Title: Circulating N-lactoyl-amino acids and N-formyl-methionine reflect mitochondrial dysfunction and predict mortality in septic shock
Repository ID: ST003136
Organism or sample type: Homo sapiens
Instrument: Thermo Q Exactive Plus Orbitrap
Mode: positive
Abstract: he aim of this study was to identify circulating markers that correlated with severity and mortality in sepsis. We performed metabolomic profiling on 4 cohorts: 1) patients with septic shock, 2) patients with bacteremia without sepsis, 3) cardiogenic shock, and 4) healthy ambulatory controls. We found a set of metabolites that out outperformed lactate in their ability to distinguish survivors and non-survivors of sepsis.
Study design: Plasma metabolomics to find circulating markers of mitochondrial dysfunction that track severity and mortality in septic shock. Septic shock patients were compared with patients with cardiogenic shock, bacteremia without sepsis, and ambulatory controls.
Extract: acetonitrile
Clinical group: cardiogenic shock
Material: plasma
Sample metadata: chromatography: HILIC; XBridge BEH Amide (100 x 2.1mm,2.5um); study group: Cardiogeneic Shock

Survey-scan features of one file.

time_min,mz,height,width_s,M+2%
1.60,556.369,2.0e6,6,-
1.62,207.149,5.7e7,6,-
1.62,601.067,3.8e7,5,-
1.62,586.392,3.6e7,5,-
1.62,615.742,3.1e7,5,-
1.62,630.418,2.9e7,5,-
1.62,645.093,2.3e7,5,-
1.62,659.768,1.6e7,5,-
1.62,426.358,1.5e7,3,-
1.62,870.570,1.5e7,5,-
1.62,703.574,1.3e7,5,9
1.62,403.361,1.2e7,3,-
1.62,674.443,1.1e7,5,-
1.62,892.583,1.1e7,6,-
1.62,701.559,1.1e7,5,-
1.62,914.596,7.9e6,5,-
1.62,689.119,7.3e6,5,-
1.62,400.342,5.5e6,3,-
1.62,424.342,5.4e6,3,-
1.62,936.609,4.7e6,6,-
1.62,703.794,4.4e6,5,-
1.62,592.395,4.3e6,5,-
1.62,600.395,4.2e6,5,-
1.62,585.720,3.8e6,5,-
1.62,607.070,3.8e6,5,-
1.62,615.071,3.8e6,5,-
1.62,630.080,3.7e6,5,-
1.62,675.543,3.6e6,5,-
1.62,577.720,3.5e6,5,-
1.62,362.117,3.4e6,8,-
1.62,958.624,3.1e6,6,-
1.62,729.590,2.8e6,5,30
1.62,621.746,2.8e6,5,-
1.62,718.804,2.7e6,3,-
1.62,636.421,2.6e6,5,-
1.62,847.549,2.5e6,5,-
1.62,651.097,2.4e6,3,-
1.62,835.550,2.3e6,6,-
1.62,869.563,2.1e6,5,-
1.62,857.562,1.9e6,6,-
1.64,214.090,9.7e6,9,-
1.64,212.082,5.6e6,13,-
1.64,199.108,3.1e6,9,-
1.64,151.099,2.1e6,13,-
1.64,114.091,2.0e6,11,-
1.64,811.666,1.9e6,6,-
1.66,381.367,1.2e7,6,3
1.66,136.076,4.1e6,13,-
1.68,370.295,4.3e6,6,-
1.68,583.255,2.3e6,6,-
1.68,299.139,2.2e6,6,-
1.70,524.371,1.9e7,6,5
1.70,368.279,3.0e6,5,-
1.70,568.339,1.9e6,5,-
1.71,522.356,2.1e7,5,-
1.71,544.339,6.6e6,5,-
1.71,345.136,4.0e6,5,30
1.73,496.340,7.8e7,6,5
1.73,520.340,1.3e7,5,-
1.73,344.279,2.9e6,5,-
1.75,342.264,3.9e6,6,-
1.77,416.316,2.1e6,7,-
1.77,184.060,1.9e6,12,-
1.81,100.076,1.9e7,10,-
1.83,179.118,3.6e6,8,-
1.83,403.361,3.4e6,6,-
1.85,100.076,2.1e7,5,-
1.85,192.159,6.6e6,10,-
1.89,381.367,4.5e6,11,-
1.91,207.059,1.3e7,14,5
1.91,135.092,4.0e6,12,-
1.95,123.055,4.1e6,8,-
1.95,283.175,2.4e6,14,-
1.97,300.202,6.0e6,14,-
1.99,180.138,6.0e7,17,1
1.99,388.254,2.1e7,16,3
1.99,344.228,1.2e7,16,2
1.99,195.123,3.9e6,12,-
1.99,239.149,3.7e6,13,-
2.01,476.306,3.6e7,17,-
2.01,432.280,2.7e7,16,4
2.07,185.128,4.5e7,13,-
2.07,560.327,1.5e7,19,6
2.07,477.310,7.8e6,17,-
2.07,472.275,6.7e6,17,-
2.07,126.091,3.3e6,12,-
2.07,428.249,3.1e6,15,-
2.07,135.092,2.1e6,6,-
2.09,520.333,4.4e7,18,5
2.09,564.359,4.4e7,18,6
2.09,608.385,3.8e7,19,6
2.09,652.411,2.8e7,20,8
2.09,357.235,2.4e7,20,-
2.09,377.233,2.0e7,21,-
2.09,604.353,1.8e7,19,6
2.09,648.379,1.7e7,20,8
2.09,696.437,1.5e7,20,-
2.09,692.406,1.4e7,20,9
2.09,335.222,1.1e7,20,-
2.09,251.175,1.1e7,15,-
2.09,355.220,1.1e7,20,-
2.09,516.301,1.0e7,18,4
2.09,399.748,9.2e6,21,-
2.09,736.432,8.6e6,21,10
2.09,348.722,5.6e6,20,-
2.09,346.707,3.1e6,20,-
2.11,326.709,4.2e6,20,-
2.11,368.720,3.3e6,21,-
2.11,333.207,2.2e6,20,-
2.13,379.249,2.5e7,20,-
2.13,740.463,9.0e6,20,-
2.13,781.461,2.1e6,21,9
2.17,370.735,3.1e6,20,-
2.19,379.750,9.1e6,21,-
2.19,377.735,7.1e6,21,-
2.19,697.440,5.2e6,21,-
2.19,741.466,2.9e6,20,-
2.19,444.275,2.2e6,21,-
2.21,390.733,2.5e6,20,-
2.21,868.511,1.9e6,23,-
2.23,307.201,2.1e6,17,-
2.25,496.340,3.4e7,24,5
2.25,153.066,3.2e7,14,1
2.25,399.246,2.3e7,21,-
2.25,421.259,2.1e7,23,-
2.25,401.262,2.0e7,21,-
2.25,443.272,1.8e7,23,-
2.25,423.275,1.4e7,21,-
2.25,465.285,1.2e7,21,-
2.25,445.288,8.7e6,21,-
2.25,487.298,7.5e6,24,-
2.25,522.355,5.9e6,23,-
2.25,780.458,5.6e6,21,-
2.25,524.371,5.4e6,23,5
2.25,467.301,5.2e6,23,-
2.25,784.489,4.6e6,20,-
2.25,509.312,4.5e6,24,-
2.25,824.484,3.3e6,23,-
2.25,489.314,2.5e6,23,-
2.25,169.097,2.2e6,18,-
2.25,828.515,2.2e6,21,16
2.25,544.339,2.1e6,25,-
2.35,183.113,3.9e6,12,-
2.35,518.322,2.7e6,13,-
2.35,116.071,2.4e6,11,-
2.35,136.039,2.4e6,7,-
2.41,316.248,8.0e6,23,2
2.41,531.325,2.6e6,23,-
2.41,416.316,2.0e6,31,-
2.43,314.233,7.2e6,23,3
2.61,121.072,5.4e6,10,-
2.63,172.040,3.6e6,9,4
2.77,128.082,5.9e6,10,-
2.77,178.123,5.2e6,4,-
2.84,310.201,5.0e6,23,2
2.86,178.123,1.0e7,8,1
2.86,196.133,5.9e6,11,-
2.88,291.236,1.4e7,19,1
2.88,288.217,9.1e6,19,1
2.93,180.065,5.6e6,20,-
2.93,105.034,5.0e6,19,-
2.93,474.291,3.6e6,17,-
2.95,496.304,6.9e6,15,-
2.95,518.819,6.4e6,17,-
2.95,417.186,2.7e6,22,4
3.01,305.085,3.4e6,11,-
3.01,151.061,3.2e6,12,-
3.01,308.085,2.1e6,12,-
3.01,283.103,2.0e6,11,-
3.03,540.330,2.0e7,18,-
3.03,518.317,1.2e7,17,-
3.07,606.369,4.6e7,16,-
3.07,584.356,3.9e7,16,-
3.07,562.343,2.9e7,17,-
3.07,72.264,2.4e6,6,-
3.09,287.204,2.4e6,13,-
3.11,159.028,1.1e7,6,-
3.11,175.002,2.8e6,6,-
3.13,295.066,2.6e6,6,-
3.15,628.382,5.1e7,16,-
3.15,137.046,3.9e7,6,-
3.15,286.201,1.4e7,13,-
3.15,247.144,1.4e7,12,1
3.15,454.283,4.0e6,18,-
3.15,72.264,2.8e6,10,-
3.17,650.395,5.1e7,16,-
3.17,74.710,2.6e6,9,-
3.19,672.408,4.9e7,16,-
3.19,250.105,8.6e6,6,-
3.21,694.421,4.3e7,15,-
3.21,136.048,9.5e6,9,3
3.21,114.061,5.4e6,9,-
3.21,77.156,2.1e6,15,-
3.23,249.107,5.9e6,8,15
3.23,332.243,1.9e6,13,-
3.25,468.959,9.9e6,16,-
3.25,100.076,5.1e6,9,-
3.25,499.312,2.5e6,17,-
3.27,114.066,1.2e9,12,-
3.27,227.125,2.2e8,9,-
3.27,115.069,5.5e7,12,-
3.27,716.434,3.4e7,15,-
3.27,738.447,2.6e7,15,-
3.27,498.310,2.3e7,16,-
3.27,483.634,1.6e7,15,-
3.27,228.122,4.7e6,9,-
3.29,512.985,2.3e7,16,-
3.29,115.063,1.4e7,12,-
3.29,492.634,1.9e6,12,-
3.31,527.661,2.0e7,19,-
3.31,760.460,1.9e7,14,-
3.31,114.063,6.4e6,10,11
3.31,114.071,3.9e6,13,32
3.33,542.336,1.8e7,19,-
3.33,782.474,1.2e7,13,-
3.33,804.487,7.5e6,13,-
3.33,827.002,3.9e6,18,-
3.36,166.072,3.3e6,8,-
3.38,557.011,1.3e7,19,-
3.38,571.687,9.1e6,19,-
3.38,543.005,6.9e6,19,-
3.38,826.500,4.5e6,18,-
3.38,115.050,2.9e6,5,-
3.38,848.513,2.5e6,20,-
3.38,543.339,2.5e6,19,-
3.40,586.362,5.2e6,20,-
3.42,247.092,4.4e6,8,-
3.44,260.186,8.9e6,10,1
3.48,271.092,5.7e6,10,2
3.48,116.107,3.5e6,5,-
3.50,615.713,2.2e6,20,-
3.52,601.037,3.8e6,19,-
3.56,181.053,9.6e6,8,4
3.58,616.047,1.9e6,22,-
3.62,100.112,1.2e7,6,-
3.62,464.191,5.7e6,7,-
3.64,243.134,3.5e6,8,-
3.64,84.044,2.5e6,4,-
3.66,265.118,3.3e8,6,1
3.66,130.050,3.1e7,6,-
3.66,248.092,7.2e6,6,-
3.66,91.054,7.2e6,5,-
3.66,247.108,4.8e6,6,-
3.66,129.066,4.5e6,6,-
3.66,338.050,3.0e6,17,-
3.66,147.076,2.9e6,6,-
3.66,136.076,2.7e6,6,-
3.66,340.047,2.1e6,18,-
3.66,446.053,2.0e6,18,-
3.66,152.071,1.9e6,8,-
3.68,713.067,6.2e6,14,76
3.68,711.069,5.1e6,15,-
3.68,332.243,4.6e6,8,2
3.68,134.060,3.2e6,6,-
3.68,717.061,2.6e6,15,41
3.68,709.072,2.6e6,15,-
3.68,304.129,2.4e6,5,-
3.70,280.154,9.3e6,7,2
3.70,127.050,3.3e6,5,-
3.70,313.085,2.4e6,5,-
3.72,169.061,1.2e7,11,-
3.72,304.212,9.4e6,7,2
3.72,100.051,5.4e6,9,6
3.76,74.096,4.1e6,9,-
3.78,130.061,1.6e7,8,1
3.78,179.107,6.8e6,6,-
3.78,121.028,5.4e6,7,-
3.78,196.061,3.0e6,8,-
3.78,175.071,2.7e6,7,-
3.78,271.092,2.6e6,8,-
3.78,161.096,1.9e6,6,-
3.78,121.065,1.9e6,6,-
3.80,255.227,3.9e7,7,1
3.80,246.170,7.6e6,12,-
3.80,390.176,6.7e6,6,3
3.82,298.129,5.8e6,6,-
3.82,395.131,3.8e6,7,3
3.84,146.027,7.3e6,5,4
3.84,266.139,3.6e6,6,-
3.88,206.150,1.3e7,6,-
3.90,148.097,9.2e7,6,1
3.90,578.270,7.1e6,5,-
3.90,170.079,2.7e6,5,-
3.90,86.096,2.1e6,6,-
3.92,431.181,1.8e8,6,4
3.92,255.149,3.8e6,7,-
3.92,723.100,2.5e6,10,-
3.92,708.425,2.2e6,10,-
3.92,693.750,2.2e6,10,-
3.92,737.776,2.0e6,12,-
3.92,679.074,2.0e6,11,-
3.94,212.082,2.2e6,6,-
3.96,388.114,4.9e6,7,-
3.96,219.084,3.0e6,8,-
4.08,205.097,6.5e7,7,-
4.08,188.071,4.4e7,7,1
4.08,227.079,1.0e7,7,-
4.08,118.123,7.8e6,6,3
4.08,249.061,2.2e6,8,-
4.08,159.092,2.1e6,6,-
4.10,175.071,4.7e7,7,1
4.10,408.251,6.8e6,6,-
4.10,243.053,6.1e6,8,7
4.10,430.264,4.1e6,6,-
4.10,427.207,2.8e6,6,-
4.12,166.086,2.8e8,7,-
4.12,120.081,1.2e8,7,-
4.12,364.225,1.1e7,6,-
4.12,666.390,1.1e7,6,-
4.12,386.238,9.9e6,5,-
4.12,103.054,8.6e6,7,-
4.12,710.416,4.3e6,5,-
4.12,428.249,4.1e6,6,-
4.12,450.262,2.9e6,5,-
4.12,118.065,2.8e6,8,5
4.12,149.060,2.4e6,7,-
4.12,131.049,2.3e6,6,-
4.12,472.275,2.0e6,5,-
4.14,235.173,3.3e7,7,1
4.14,209.092,2.1e7,7,-
4.14,622.364,1.9e7,5,6
4.14,595.349,1.3e7,7,7
4.14,231.074,9.7e6,7,-
4.14,384.222,7.4e6,6,-
4.14,406.236,6.4e6,6,-
4.14,342.212,5.0e6,6,-
4.14,192.065,3.9e6,7,-
4.14,750.411,2.5e6,6,10
4.14,192.105,2.2e6,7,-
4.16,578.338,2.3e7,6,6
4.16,534.312,2.3e7,6,5
4.16,593.333,4.9e6,8,-
4.16,362.209,4.7e6,6,-
4.16,86.096,3.8e6,5,-
4.16,706.385,3.7e6,7,10
4.17,232.154,3.1e7,9,1
4.17,490.286,2.7e7,6,4
4.17,618.333,6.5e6,6,8
4.17,662.359,5.5e6,6,10
4.19,446.259,2.4e7,6,4
4.19,574.307,6.0e6,6,6
4.21,402.233,2.2e7,6,3
4.21,246.108,8.9e6,6,-
4.23,530.280,3.7e6,6,-
4.23,407.188,2.9e6,5,-
4.25,86.096,9.0e7,5,-
4.25,358.207,1.2e7,5,3
4.25,363.162,2.8e6,6,-
4.27,132.102,1.1e9,8,-
4.27,133.105,7.4e7,7,1
4.27,314.181,9.3e6,5,-
4.27,87.100,5.0e6,8,-
4.27,319.136,4.4e6,5,-
4.27,297.154,2.3e6,6,-
4.29,154.084,1.5e7,7,-
4.31,267.059,9.5e6,6,-
4.31,190.155,2.1e6,9,-
4.33,275.110,6.8e6,5,-
4.33,253.128,4.7e6,5,-
4.33,270.155,4.6e6,5,-
4.33,380.095,2.0e6,6,-
4.35,202.119,1.5e7,9,-
4.35,276.180,3.2e6,6,-
4.37,314.123,2.2e7,5,2
4.37,336.105,9.3e6,5,-
4.37,445.218,4.4e6,6,4
4.37,352.079,2.9e6,5,8
4.37,138.091,2.7e6,5,-
4.37,649.221,2.0e6,4,-
4.39,246.108,2.6e7,5,1
4.39,209.102,3.7e6,5,-
4.39,231.084,3.4e6,5,-
4.41,372.165,2.7e6,6,-
4.45,130.086,5.6e7,7,-
4.45,84.081,8.7e6,7,-
4.45,131.090,3.7e6,7,-
4.53,168.063,1.0e7,6,-
4.53,244.079,1.0e7,10,1
4.53,146.081,8.8e6,6,-
4.53,187.058,2.9e6,6,-
4.53,104.107,2.8e6,5,-
4.57,218.139,6.6e7,6,1
4.57,150.058,3.1e7,6,4
4.57,221.158,3.0e7,6,1
4.57,133.032,8.2e6,5,4
4.57,104.053,3.1e6,6,4
4.59,246.095,5.1e6,6,-
4.65,235.165,1.5e7,6,-
4.65,257.147,1.1e7,6,-
4.67,144.102,4.5e8,7,-
4.67,118.086,3.5e8,7,-
4.67,261.181,4.1e7,6,-
4.67,287.196,4.0e7,5,1
4.67,145.105,3.4e7,7,-
4.67,119.090,1.9e7,7,-
4.67,247.202,1.9e7,6,1
4.67,283.163,1.2e7,6,-
4.67,140.068,1.2e7,7,-
4.67,166.084,9.2e6,7,-
4.67,221.186,6.8e6,7,-
